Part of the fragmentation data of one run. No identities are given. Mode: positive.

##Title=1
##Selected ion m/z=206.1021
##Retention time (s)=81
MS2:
108.908 3; 117.056 8; 118.064 6; 130.064 6; 144.079 5
146.061 49; 154.984 3; 159.092 15; 176.970 3; 178.060 3
186.042 4; 188.069 100
//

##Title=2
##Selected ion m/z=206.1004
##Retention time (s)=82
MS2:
117.062 4; 118.064 19; 129.069 4; 132.077 11; 142.064 5
144.081 15; 145.085 3; 146.060 45; 151.090 3; 155.066 4
159.090 13; 160.072 3; 165.111 3; 183.014 4; 188.009 5
188.070 100; 189.072 18
//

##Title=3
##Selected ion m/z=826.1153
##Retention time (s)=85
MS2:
132.082 6; 185.944 6; 188.068 36; 189.080 6; 205.100 13
206.110 11; 229.956 6; 236.969 8; 288.941 10; 415.964 10
452.153 9; 463.722 8; 477.985 6; 493.982 6; 538.026 7
540.010 18; 540.280 6; 560.951 7; 622.030 100; 623.027 8
644.000 10; 732.125 6
//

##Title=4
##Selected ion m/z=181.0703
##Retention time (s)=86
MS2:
95.974 10; 97.966 9; 105.066 6; 113.963 27; 124.050 34
129.978 7; 131.975 8; 138.927 9; 141.958 20; 154.939 8
158.975 6; 159.976 9; 181.070 100
//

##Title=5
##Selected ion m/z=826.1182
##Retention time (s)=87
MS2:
106.906 11; 143.069 9; 148.111 13; 189.070 8; 205.097 22
292.926 13; 310.988 9; 323.016 9; 423.896 10; 461.911 9
540.004 17; 557.525 9; 562.219 11; 620.790 11; 621.933 9
621.980 11; 622.031 100; 623.051 14; 625.655 9; 643.641 11
659.996 9; 789.757 9
//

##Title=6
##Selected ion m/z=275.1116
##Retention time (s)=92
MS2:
115.082 5; 118.086 10; 122.059 5; 129.102 4; 137.023 4
157.094 7; 175.108 5; 198.957 5; 199.891 6; 210.151 4
212.069 5; 230.079 5; 230.141 4; 231.080 3; 240.094 4
253.148 6; 257.248 4; 268.921 3; 275.109 100
//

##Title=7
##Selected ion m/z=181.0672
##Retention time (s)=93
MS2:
97.971 12; 113.964 5; 124.052 24; 125.054 8; 128.988 4
129.978 5; 142.062 6; 149.980 5; 152.952 5; 159.964 4
164.105 4; 181.070 100
//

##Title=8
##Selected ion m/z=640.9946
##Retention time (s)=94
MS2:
135.000 73; 149.094 77; 226.021 66; 231.024 39; 286.852 39
293.012 61; 403.104 52; 474.026 41; 481.957 41; 494.897 50
518.027 41; 522.967 66; 526.066 64; 532.915 48; 543.918 50
559.350 100; 566.035 73; 568.810 93; 603.905 64; 616.699 41
622.030 43; 628.956 48
//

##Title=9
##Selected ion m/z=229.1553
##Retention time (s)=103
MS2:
86.097 50; 98.063 7; 116.069 100; 117.071 12; 127.039 6
133.969 6; 163.939 4; 163.964 3; 176.974 5; 178.991 7
180.994 6; 181.953 5; 183.067 5; 185.166 4; 186.960 8
187.958 4; 194.086 5; 199.169 3; 204.966 5; 210.922 6
213.951 7; 229.152 97
//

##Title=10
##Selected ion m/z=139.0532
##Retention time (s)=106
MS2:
97.987 11; 116.964 11; 122.022 16; 126.042 65; 137.009 11
139.050 100
//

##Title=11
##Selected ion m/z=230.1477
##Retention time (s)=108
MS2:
86.095 40; 116.069 100; 117.072 6; 123.076 4; 127.031 4
129.053 5; 163.980 3; 165.058 3; 176.967 3; 183.061 5
201.078 5; 211.107 4
//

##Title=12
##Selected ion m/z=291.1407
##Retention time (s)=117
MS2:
123.050 13; 127.021 12; 127.035 13; 138.008 12; 159.082 10
166.083 12; 183.080 10; 193.997 8; 198.029 9; 199.075 9
210.112 9; 211.031 19; 213.076 9; 216.041 11; 226.115 9
259.116 52; 260.123 9; 272.096 10; 276.877 11; 279.052 9
289.128 9; 291.137 100
//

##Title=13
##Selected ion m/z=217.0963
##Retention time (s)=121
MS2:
131.927 81; 139.990 91; 144.078 81; 147.907 84; 156.066 78
159.098 100; 183.108 69; 199.095 63
//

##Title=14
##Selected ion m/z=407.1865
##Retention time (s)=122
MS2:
96.047 8; 120.078 8; 198.092 7; 224.063 9; 229.056 7
233.142 7; 240.075 13; 249.118 6; 251.019 7; 251.109 8
281.074 7; 286.108 7; 321.124 8; 325.142 8; 333.171 10
345.152 9; 350.995 10; 375.875 7; 405.061 8; 405.121 12
405.187 8; 407.189 100
//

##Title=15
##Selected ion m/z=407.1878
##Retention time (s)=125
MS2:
136.076 3; 143.131 4; 151.064 3; 155.066 4; 156.056 5
177.114 5; 179.002 3; 187.037 3; 191.093 5; 213.120 4
216.912 5; 228.043 3; 237.013 4; 237.131 5; 239.023 3
254.129 4; 272.932 5; 277.091 5; 303.064 3; 338.747 5
391.916 6; 407.190 100
//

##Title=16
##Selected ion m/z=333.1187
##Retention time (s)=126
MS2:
110.070 65; 121.083 76; 125.984 65; 157.071 65; 158.118 65
188.070 70; 196.111 84; 197.186 76; 198.932 87; 211.043 81
228.087 78; 241.070 89; 252.059 68; 255.161 65; 271.099 68
272.162 95; 285.911 73; 287.107 78; 313.133 76; 315.131 100
324.374 65; 331.139 100
//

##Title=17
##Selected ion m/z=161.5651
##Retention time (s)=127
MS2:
95.011 10; 100.023 14; 113.041 13; 116.983 8; 117.040 10
120.026 10; 122.038 6; 126.044 57; 127.044 13; 130.009 11
135.044 6; 139.052 100; 145.019 11; 145.147 9; 146.958 11
148.056 83; 149.009 6; 159.030 12; 159.100 18; 159.924 8
//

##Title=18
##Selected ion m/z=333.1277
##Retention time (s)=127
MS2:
86.098 100; 96.042 38; 149.072 56; 159.122 56; 162.095 39
165.988 53; 195.060 39; 205.075 44; 213.156 38; 216.067 53
217.048 39; 231.050 42; 236.103 39; 260.986 55; 281.077 41
285.103 50; 287.222 52; 296.134 64; 314.677 42; 317.128 41
331.113 50; 331.140 76
//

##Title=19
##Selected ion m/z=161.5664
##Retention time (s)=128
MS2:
84.957 10; 100.990 11; 113.034 11; 115.963 11; 117.032 14
125.036 11; 126.042 100; 135.022 11; 135.045 26; 139.051 93
145.020 24; 146.025 11; 148.058 36; 159.204 13
//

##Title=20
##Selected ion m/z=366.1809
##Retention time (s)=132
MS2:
120.082 15; 144.075 7; 155.080 6; 169.045 6; 172.078 6
201.087 10; 203.144 6; 208.122 6; 220.156 6; 233.097 7
234.072 6; 236.089 6; 243.129 8; 248.088 8; 261.169 8
313.110 6; 320.064 7; 347.167 100; 348.168 25; 349.168 9
364.191 7; 366.182 38
//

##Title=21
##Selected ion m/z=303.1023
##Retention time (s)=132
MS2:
122.066 12; 123.047 13; 140.069 11; 150.990 12; 151.037 9
159.038 9; 165.053 11; 178.110 10; 191.071 9; 192.961 10
199.173 8; 227.189 16; 229.178 9; 236.132 9; 237.106 9
238.109 17; 259.083 11; 265.110 9; 276.121 11; 283.896 8
301.113 10; 303.102 100
//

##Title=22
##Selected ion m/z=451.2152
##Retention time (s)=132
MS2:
134.099 9; 136.067 7; 137.059 8; 138.088 8; 166.084 8
179.096 7; 204.002 8; 204.124 8; 218.091 10; 248.099 7
249.107 8; 268.115 8; 269.051 10; 300.079 10; 320.078 7
327.141 15; 340.113 8; 393.797 9; 394.192 9; 401.949 9
408.165 9; 451.215 100
//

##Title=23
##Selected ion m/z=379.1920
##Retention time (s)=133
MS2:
132.077 9; 161.055 8; 162.096 11; 171.151 11; 182.076 8
190.122 7; 197.064 9; 198.109 7; 199.082 7; 199.141 13
206.118 7; 222.139 7; 225.138 8; 227.032 7; 275.015 8
347.139 8; 361.147 20; 364.110 11; 368.848 7; 377.137 20
377.191 12; 379.197 100
//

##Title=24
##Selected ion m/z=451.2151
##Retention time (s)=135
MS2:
104.056 2; 126.055 2; 167.061 3; 181.992 3; 207.113 3
208.079 2; 210.130 3; 211.075 3; 219.119 2; 233.150 2
258.115 3; 267.132 3; 279.122 2; 286.142 2; 292.160 2
325.088 2; 365.014 3; 365.339 3; 443.239 2; 448.694 2
449.205 4; 451.213 100
//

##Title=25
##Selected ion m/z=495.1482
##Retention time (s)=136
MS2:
140.064 7; 171.122 6; 190.099 12; 219.017 7; 219.122 6
220.097 6; 253.127 8; 258.064 6; 265.007 6; 270.077 7
281.107 6; 296.095 8; 296.207 7; 331.803 6; 347.132 7
347.169 6; 375.190 6; 383.006 6; 395.191 12; 399.029 6
432.050 9; 495.147 100
//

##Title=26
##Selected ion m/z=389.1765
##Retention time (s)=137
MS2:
94.035 11; 116.068 8; 141.106 11; 153.058 8; 166.091 7
215.140 16; 225.094 8; 239.110 7; 240.063 9; 256.108 12
307.130 8; 310.124 9; 318.148 8; 328.969 7; 369.119 11
369.292 9; 370.126 8; 375.864 10; 378.206 8; 379.109 8
387.200 8; 389.177 100
//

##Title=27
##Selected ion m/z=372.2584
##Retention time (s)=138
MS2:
86.092 9; 91.081 8; 103.040 25; 133.085 23; 149.040 7
166.100 7; 177.109 22; 180.082 7; 211.052 8; 212.103 9
215.057 7; 229.924 8; 252.099 7; 271.183 8; 273.107 8
278.998 7; 280.156 7; 326.208 8; 327.199 97; 328.212 9
357.205 7; 372.259 100
//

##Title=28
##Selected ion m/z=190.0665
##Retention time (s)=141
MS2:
126.047 6; 129.971 5; 132.068 4; 135.049 5; 139.054 14
143.119 5; 147.007 3; 147.980 4; 148.059 7; 161.066 12
166.040 5; 166.979 4; 167.972 3; 167.986 5; 182.040 2
190.067 100
//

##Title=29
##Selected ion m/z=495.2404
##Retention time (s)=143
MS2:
129.101 3; 133.065 3; 178.086 6; 191.068 3; 193.043 3
233.134 3; 250.137 4; 256.887 4; 311.118 3; 329.037 4
348.219 3; 356.144 3; 393.655 3; 415.256 12; 416.257 4
416.961 4; 432.061 3; 435.136 3; 436.031 4; 449.179 4
465.709 3; 495.240 100
//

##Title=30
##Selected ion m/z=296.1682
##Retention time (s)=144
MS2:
87.048 11; 89.056 21; 103.037 20; 120.077 11; 123.091 11
131.073 20; 133.083 20; 146.058 11; 147.065 18; 152.112 11
175.096 16; 177.111 29; 191.085 12; 218.087 12; 241.032 16
249.084 15; 251.150 18; 257.049 13; 257.988 13; 279.143 57
294.180 16; 296.167 100
//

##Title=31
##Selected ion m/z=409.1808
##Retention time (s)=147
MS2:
363.164 3; 407.188 100; 409.184 67
//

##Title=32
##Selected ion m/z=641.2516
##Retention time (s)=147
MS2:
89.059 10; 133.085 24; 156.011 7; 177.112 11; 271.030 12
371.227 100; 372.230 19
//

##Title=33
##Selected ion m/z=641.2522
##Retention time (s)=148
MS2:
89.059 11; 133.086 25; 156.011 13; 177.113 16; 221.135 5
271.030 12; 272.033 4; 371.227 100; 372.230 22
//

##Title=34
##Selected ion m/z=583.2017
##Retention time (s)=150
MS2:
120.078 6; 194.973 7; 231.073 6; 235.992 6; 271.028 23
309.859 6; 310.117 7; 325.188 6; 366.109 7; 368.196 6
369.206 10; 370.130 7; 371.120 8; 402.129 6; 437.485 6
454.158 6; 463.248 7; 481.258 10; 483.268 10; 550.410 7
581.297 8; 583.195 100
//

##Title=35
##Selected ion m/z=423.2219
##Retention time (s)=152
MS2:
158.027 7; 211.144 9; 249.152 13; 286.105 8; 293.096 9
297.080 8; 308.113 8; 335.158 9; 363.163 17; 365.179 9
377.136 8; 381.650 9; 383.282 9; 391.191 19; 391.657 8
393.196 7; 397.224 7; 408.860 11; 413.661 8; 421.102 10
421.166 100; 423.225 98
//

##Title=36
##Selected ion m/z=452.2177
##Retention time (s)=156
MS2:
393.208 49; 394.212 7; 395.213 3; 452.217 100
//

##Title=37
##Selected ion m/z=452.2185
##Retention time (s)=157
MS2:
393.209 58; 394.212 10; 395.214 4; 452.218 100
//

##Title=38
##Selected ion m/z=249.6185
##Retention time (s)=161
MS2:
89.058 7; 145.015 8; 148.055 8; 160.056 5; 161.064 30
163.026 19; 174.071 18; 181.038 9; 183.079 21; 184.080 5
189.041 21; 196.083 9; 205.090 32; 207.054 41; 215.060 5
218.102 5; 225.068 11; 227.102 100; 228.111 7; 231.059 5
233.066 32
//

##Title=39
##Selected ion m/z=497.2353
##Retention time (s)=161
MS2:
437.232 5; 495.242 100; 497.236 45
//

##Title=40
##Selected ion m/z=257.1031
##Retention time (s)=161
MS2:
118.073 8; 137.034 8; 138.034 29; 142.975 8; 147.036 27
160.044 22; 168.051 13; 174.071 8; 178.998 22; 180.994 9
182.039 10; 202.135 11; 204.070 24; 205.015 39; 205.085 8
207.059 8; 212.157 8; 233.075 12; 248.040 8; 249.039 16
251.039 8; 257.102 100
//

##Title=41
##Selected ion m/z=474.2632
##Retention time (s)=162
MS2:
89.059 31; 103.038 3; 133.085 33; 177.111 16; 221.137 6
371.227 4; 415.251 4; 459.279 100; 460.282 12
//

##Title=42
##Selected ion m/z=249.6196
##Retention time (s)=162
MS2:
117.039 7; 139.052 19; 145.016 24; 161.063 7; 161.119 7
163.027 19; 164.029 6; 181.036 14; 182.076 7; 183.077 22
188.033 6; 189.042 32; 196.078 22; 205.090 29; 207.051 32
215.057 9; 223.031 6; 225.021 8; 227.101 100; 233.069 22
239.078 6; 240.112 13
//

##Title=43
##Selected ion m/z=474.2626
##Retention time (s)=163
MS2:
89.059 35; 103.038 8; 133.085 41; 177.111 21; 221.138 8
265.161 4; 371.229 3; 459.280 100; 460.281 13
//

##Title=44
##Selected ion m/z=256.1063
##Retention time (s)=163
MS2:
101.046 8; 125.123 7; 128.002 8; 135.101 7; 137.039 10
139.058 8; 146.037 14; 147.036 18; 161.062 9; 178.142 11
185.135 9; 191.068 7; 205.091 14; 206.092 9; 213.078 8
215.067 9; 218.085 7; 225.096 12; 227.108 19; 247.050 8
247.084 7; 256.106 100
//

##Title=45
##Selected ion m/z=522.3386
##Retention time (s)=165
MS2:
89.059 39; 133.085 42; 177.111 20; 221.137 7; 265.163 4
459.278 3; 503.306 100; 504.309 22; 505.310 5; 520.333 94
522.338 6
//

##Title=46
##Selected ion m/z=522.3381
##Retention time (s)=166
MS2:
87.043 4; 89.059 44; 133.085 45; 177.111 22; 221.137 6
265.163 3; 503.306 100; 504.310 19; 505.312 5; 520.333 93
522.338 5
//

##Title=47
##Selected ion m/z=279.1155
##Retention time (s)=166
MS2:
86.094 34; 90.062 12; 120.079 23; 133.089 8; 138.030 13
147.038 24; 151.030 8; 160.043 43; 160.988 10; 161.064 13
166.086 10; 168.056 10; 176.983 15; 178.997 14; 182.060 28
205.016 30; 225.080 11; 226.087 14; 227.113 8; 231.031 8
249.042 8; 279.117 100
//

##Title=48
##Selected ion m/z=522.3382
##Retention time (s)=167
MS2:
89.059 38; 133.085 42; 177.111 20; 221.137 6; 265.162 3
459.281 3; 503.306 100; 504.309 21; 505.312 4; 520.332 94
522.340 5
//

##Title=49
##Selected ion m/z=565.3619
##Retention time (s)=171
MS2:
87.043 5; 89.059 45; 133.085 49; 177.111 21; 221.138 6
265.165 4; 309.190 3; 547.332 100; 548.336 26; 549.339 7
565.362 42
//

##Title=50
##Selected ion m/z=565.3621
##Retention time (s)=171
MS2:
87.043 4; 89.059 48; 133.085 51; 134.089 3; 177.111 21
221.137 8; 265.164 3; 547.332 100; 548.335 26; 549.337 7
565.362 40
//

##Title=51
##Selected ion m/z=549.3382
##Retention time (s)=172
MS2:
87.044 5; 89.059 58; 90.063 3; 131.069 4; 133.085 83
134.088 6; 175.095 5; 177.111 48; 178.114 4; 221.137 17
265.164 8; 283.175 4; 309.189 6; 327.199 3; 353.217 4
459.281 4; 503.306 5; 547.333 100; 549.337 5
//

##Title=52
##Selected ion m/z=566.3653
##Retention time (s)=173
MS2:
89.059 28; 133.085 30; 177.111 14; 221.138 4; 547.332 65
548.334 16; 549.336 4; 564.359 100; 566.364 6
//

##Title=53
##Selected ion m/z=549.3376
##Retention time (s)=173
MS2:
87.044 5; 89.059 68; 107.069 3; 131.069 5; 133.085 83
134.089 7; 175.096 3; 177.111 50; 178.116 4; 221.137 18
265.162 9; 309.190 5; 353.214 4; 397.244 4; 459.277 4
503.304 7; 547.332 100; 549.336 6
//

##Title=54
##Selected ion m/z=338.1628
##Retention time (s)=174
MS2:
87.046 2; 89.059 5; 122.091 2; 133.083 2; 151.077 2
166.069 2; 178.119 2; 203.100 2; 206.100 2; 208.107 2
211.089 2; 222.155 2; 244.103 2; 267.114 2; 267.170 2
291.168 2; 307.668 3; 317.124 2; 328.137 2; 336.153 3
336.661 4; 338.162 100
//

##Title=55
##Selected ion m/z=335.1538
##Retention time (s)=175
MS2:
86.095 3; 89.056 5; 145.023 4; 161.063 3; 163.029 4
181.038 3; 191.056 2; 207.051 2; 219.079 3; 230.112 3
233.070 4; 238.097 7; 251.081 6; 260.106 5; 261.128 3
269.114 3; 291.127 4; 294.161 3; 313.143 5; 321.134 3
333.152 5; 335.155 100
//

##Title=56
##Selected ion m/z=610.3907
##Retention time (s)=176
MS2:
89.059 26; 133.085 29; 177.111 11; 221.138 3; 591.359 47
592.363 12; 608.385 100; 610.389 6
//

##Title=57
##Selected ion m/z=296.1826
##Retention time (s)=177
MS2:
80.054 17; 89.059 100; 102.067 31; 111.071 3; 124.079 16
131.071 4; 133.085 65; 134.087 4; 142.089 3; 146.095 8
155.098 20; 168.110 4; 177.110 25; 221.138 6
//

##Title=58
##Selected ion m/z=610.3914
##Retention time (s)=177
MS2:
87.043 3; 89.059 21; 133.085 24; 177.111 10; 591.358 42
592.363 11; 608.385 100; 610.389 6
//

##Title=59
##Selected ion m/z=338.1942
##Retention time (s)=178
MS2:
78.039 8; 87.043 31; 89.059 100; 99.043 14; 111.044 11
122.064 13; 133.084 66; 144.077 19; 155.071 18; 155.100 6
166.088 18; 171.110 7; 177.112 13; 188.101 7; 197.109 14
199.096 7; 217.105 7; 219.124 12; 239.144 7; 261.138 14
263.151 8; 305.163 7
//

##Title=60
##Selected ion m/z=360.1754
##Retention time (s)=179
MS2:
86.098 2; 87.042 1; 89.059 3; 99.044 4; 111.042 2
133.085 3; 173.078 2; 208.104 1; 217.134 1; 219.118 2
230.120 2; 251.082 2; 261.140 1; 281.054 1; 287.144 1
320.158 1; 331.173 2; 349.182 2; 349.688 2; 357.669 3
358.170 6; 360.176 100
//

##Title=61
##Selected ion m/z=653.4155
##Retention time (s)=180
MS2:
87.044 5; 89.059 50; 131.069 4; 133.085 54; 134.088 3
177.111 27; 221.139 6; 265.162 4; 635.385 97; 636.390 28
637.392 6; 653.416 100
//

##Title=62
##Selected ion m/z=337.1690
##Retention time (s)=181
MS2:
89.058 22; 133.085 10; 143.119 2; 144.077 7; 166.090 9
173.078 2; 177.112 7; 188.103 5; 189.042 3; 207.051 5
210.118 5; 218.100 3; 221.139 3; 232.128 3; 233.069 6
251.079 4; 277.096 2; 315.156 4; 321.118 2; 329.190 6
335.156 2; 337.169 100
//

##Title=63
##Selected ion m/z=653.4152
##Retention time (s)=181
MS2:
87.044 4; 89.059 46; 133.085 47; 134.089 3; 177.112 22
221.139 6; 265.161 3; 309.189 3; 353.219 3; 635.386 99
636.389 28; 637.390 7; 653.415 100
//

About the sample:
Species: Homo sapiens
Instrument: maXis
Study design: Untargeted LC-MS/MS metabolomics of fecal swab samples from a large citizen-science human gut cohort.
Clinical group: unhealthy (not otherwise specified)
Material: feces
Extract: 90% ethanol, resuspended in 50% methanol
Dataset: AmericanGut3K dataset
Keywords: Fecal
